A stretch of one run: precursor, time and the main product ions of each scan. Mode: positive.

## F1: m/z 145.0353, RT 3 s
peak,m/z (Th),Height
1,60.9869,7
2,78.9972,11
3,80.9929,4
4,97.0080,11
5,99.0033,6
6,104.0088,5
7,122.0194,100

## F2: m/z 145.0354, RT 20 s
peak,m/z (Th),Height
1,60.9868,2
2,78.9972,6
3,80.9926,3
4,97.0078,18
5,99.0035,6
6,100.1123,13
7,104.0088,5
8,122.0195,100

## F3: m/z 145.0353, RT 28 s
peak,m/z (Th),Height
1,60.9869,3
2,78.9971,7
3,97.0078,17
4,99.0033,6
5,100.1122,13
6,104.0086,4
7,122.0194,100

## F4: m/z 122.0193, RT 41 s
peak,m/z (Th),Height
1,60.9868,4
2,78.9972,10
3,80.9927,3
4,97.0078,30
5,99.0034,12
6,104.0085,4
7,122.0195,100

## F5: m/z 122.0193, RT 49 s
peak,m/z (Th),Height
1,60.9868,4
2,62.9828,1
3,78.9972,10
4,80.9928,3
5,97.0078,26
6,99.0034,11
7,104.0087,3
8,122.0194,100

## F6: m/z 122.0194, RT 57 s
peak,m/z (Th),Height
1,60.9868,3
2,78.9972,8
3,80.9927,3
4,97.0078,28
5,99.0035,13
6,104.0087,3
7,122.0195,100

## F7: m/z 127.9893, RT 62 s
peak,m/z (Th),Height
1,68.9523,100
2,68.9824,29
3,82.0139,31
4,86.9929,69
5,100.0245,58
6,105.0035,57
7,110.0094,10
8,118.0350,20
9,123.0142,9

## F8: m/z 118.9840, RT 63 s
peak,m/z (Th),Height
1,68.9524,100
2,101.0254,3

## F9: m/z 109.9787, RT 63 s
peak,m/z (Th),Height
1,62.9691,3
2,68.9524,100
3,68.9824,25
4,77.9989,14
5,80.0410,3
6,82.0140,16
7,86.9929,43
8,87.0042,49
9,94.9596,3
10,100.0246,30
11,105.0035,54

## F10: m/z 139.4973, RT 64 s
peak,m/z (Th),Height
1,68.9523,100
2,77.9575,3
3,116.9661,6

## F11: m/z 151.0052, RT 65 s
peak,m/z (Th),Height
1,68.9522,14
2,68.9823,19
3,82.0139,21
4,86.9928,40
5,100.0245,61
6,105.0034,47
7,110.0089,13
8,118.0350,22
9,123.0139,8
10,128.0194,100
11,146.0301,26

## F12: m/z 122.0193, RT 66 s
peak,m/z (Th),Height
1,58.9608,1
2,60.9869,9
3,78.9972,14
4,80.9928,5
5,84.9599,1
6,90.9606,1
7,97.0078,19
8,99.0034,11
9,104.0089,4
10,122.0194,100

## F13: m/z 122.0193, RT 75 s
peak,m/z (Th),Height
1,60.9867,3
2,78.9972,8
3,80.9927,3
4,97.0078,33
5,99.0035,13
6,104.0086,3
7,120.0237,1
8,122.0194,100

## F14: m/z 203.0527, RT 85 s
peak,m/z (Th),Height
1,70.0653,8
2,90.0274,2
3,98.0290,2
4,98.9844,3
5,156.9751,16
6,174.9855,10
7,179.9905,18
8,184.9698,2
9,198.0016,8
10,203.0528,100

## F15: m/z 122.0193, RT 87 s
peak,m/z (Th),Height
1,56.9653,1
2,60.9868,2
3,78.9972,7
4,80.9927,3
5,90.0152,1
6,97.0078,34
7,99.0034,13
8,104.0085,3
9,122.0194,100

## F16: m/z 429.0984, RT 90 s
peak,m/z (Th),Height
1,65.9413,5
2,71.8801,5
3,123.0688,6
4,171.0237,35
5,189.0346,8
6,191.0299,11
7,255.0465,9
8,363.0835,7
9,409.0922,100

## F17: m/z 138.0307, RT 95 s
peak,m/z (Th),Height
1,78.9971,4
2,97.0081,11
3,99.0034,6
4,100.9990,2
5,113.0192,6
6,115.0148,39
7,122.0194,13
8,124.0152,100
9,133.0255,17
10,136.0353,9
11,138.0306,3

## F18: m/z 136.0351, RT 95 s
peak,m/z (Th),Height
1,60.9869,3
2,78.9972,8
3,80.9927,5
4,97.0078,15
5,99.0035,22
6,104.0086,7
7,111.0234,4
8,113.0191,41
9,119.0356,7
10,122.0195,100
11,136.0351,28

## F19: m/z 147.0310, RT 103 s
peak,m/z (Th),Height
1,55.9348,8
2,60.9867,2
3,78.9971,3
4,97.0078,9
5,99.0035,4
6,106.0045,3
7,122.0194,3
8,124.0151,100
9,128.9509,14
10,142.0257,14
11,147.0313,3

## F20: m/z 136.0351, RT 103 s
peak,m/z (Th),Height
1,60.9871,2
2,78.9972,6
3,80.9927,4
4,97.0078,19
5,99.0034,23
6,104.0086,5
7,111.0233,5
8,113.0191,40
9,119.0353,2
10,122.0194,100
11,136.0350,26

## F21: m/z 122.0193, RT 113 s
peak,m/z (Th),Height
1,60.9868,4
2,78.9972,8
3,80.9927,3
4,97.0078,29
5,99.0034,14
6,104.0085,4
7,122.0194,100

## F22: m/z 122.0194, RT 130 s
peak,m/z (Th),Height
1,60.9868,4
2,78.9972,8
3,80.9927,3
4,97.0078,28
5,99.0034,11
6,104.0085,4
7,122.0194,100

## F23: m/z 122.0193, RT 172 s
peak,m/z (Th),Height
1,60.9868,3
2,78.9972,8
3,80.9927,3
4,97.0078,29
5,99.0034,11
6,104.0086,4
7,122.0194,100

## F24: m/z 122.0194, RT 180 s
peak,m/z (Th),Height
1,60.9869,3
2,78.9971,9
3,80.9927,3
4,97.0078,28
5,99.0034,13
6,104.0086,3
7,122.0194,100

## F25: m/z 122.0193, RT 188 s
peak,m/z (Th),Height
1,60.9868,4
2,78.9971,8
3,80.9927,3
4,97.0078,31
5,99.0034,12
6,104.0084,4
7,120.0241,1
8,122.0194,100

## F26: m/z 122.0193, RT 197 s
peak,m/z (Th),Height
1,60.9868,3
2,78.9972,9
3,80.9927,3
4,97.0078,28
5,99.0034,13
6,104.0087,4
7,122.0194,100

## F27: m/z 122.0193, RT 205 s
peak,m/z (Th),Height
1,60.9868,3
2,78.9971,8
3,80.9927,3
4,97.0078,29
5,99.0034,12
6,104.0087,4
7,120.0236,1
8,122.0194,100

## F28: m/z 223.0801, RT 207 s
peak,m/z (Th),Height
1,84.9599,5
2,176.9812,55
3,181.9862,4
4,194.9910,6
5,199.9971,44
6,223.0801,100

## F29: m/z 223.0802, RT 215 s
peak,m/z (Th),Height
1,82.0787,3
2,176.9804,21
3,199.9971,32
4,223.0803,100

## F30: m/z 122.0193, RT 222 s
peak,m/z (Th),Height
1,60.9868,4
2,78.9972,9
3,80.9927,3
4,97.0078,31
5,99.0035,13
6,104.0086,4
7,122.0194,100

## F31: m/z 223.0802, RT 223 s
peak,m/z (Th),Height
1,51.9902,6
2,53.9648,5
3,148.0354,6
4,176.9809,100
5,194.9906,10
6,199.9967,82
7,223.0807,78

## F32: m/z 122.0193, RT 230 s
peak,m/z (Th),Height
1,60.9868,3
2,78.9971,9
3,80.9928,3
4,97.0078,31
5,99.0034,13
6,104.0086,3
7,122.0194,100

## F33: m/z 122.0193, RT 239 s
peak,m/z (Th),Height
1,60.9868,3
2,78.9972,8
3,80.9927,3
4,97.0078,30
5,99.0034,14
6,104.0088,4
7,120.0238,1
8,122.0194,100

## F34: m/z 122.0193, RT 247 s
peak,m/z (Th),Height
1,60.9868,3
2,78.9972,8
3,80.9927,3
4,97.0078,31
5,99.0034,13
6,104.0086,5
7,122.0194,100

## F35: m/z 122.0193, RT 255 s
peak,m/z (Th),Height
1,60.9867,3
2,70.0128,1
3,78.9972,8
4,79.0180,2
5,80.9926,3
6,97.0078,31
7,99.0034,12
8,104.0085,3
9,122.0194,100

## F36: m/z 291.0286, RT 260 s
peak,m/z (Th),Height
1,56.9652,41
2,98.0682,3
3,140.1250,2
4,144.1023,5
5,164.9860,13
6,166.9786,3
7,182.9964,16
8,201.0078,23
9,208.9735,4
10,219.0171,4
11,226.9868,10
12,244.9969,100
13,263.0076,67
14,268.0135,15
15,272.9913,4
16,278.1315,3
17,286.0265,3

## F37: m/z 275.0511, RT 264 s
peak,m/z (Th),Height
1,50.0555,3
2,139.0238,5
3,153.0187,5
4,185.0295,18
5,229.0201,19
6,234.0249,9
7,247.0295,28
8,252.0369,100
9,257.0251,5
10,270.0459,85

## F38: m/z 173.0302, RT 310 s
peak,m/z (Th),Height
1,78.9979,4
2,80.9925,6
3,99.0034,28
4,108.0907,4
5,122.0194,67
6,132.0036,22
7,136.0990,4
8,150.0143,100

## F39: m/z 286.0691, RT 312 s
peak,m/z (Th),Height
1,245.0443,8
2,261.0576,36
3,263.0530,100
4,286.0693,13

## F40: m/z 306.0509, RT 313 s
peak,m/z (Th),Height
1,56.9651,16
2,84.9599,26
3,102.9706,3
4,126.1328,3
5,160.8577,2
6,160.9611,3
7,194.0232,3
8,212.0337,4
9,219.0201,10
10,237.0296,13
11,255.0401,42
12,265.0247,35
13,273.0502,25
14,283.0351,100
15,301.0464,17

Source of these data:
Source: Camellia sinensis
Acquired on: Thermo Q-Exactive Focus
Material: dark tea leaves
Factory: Yunnan Menghai Tea Factory
Time: 6 years storage
Treatment: Pu-erh tea
Study: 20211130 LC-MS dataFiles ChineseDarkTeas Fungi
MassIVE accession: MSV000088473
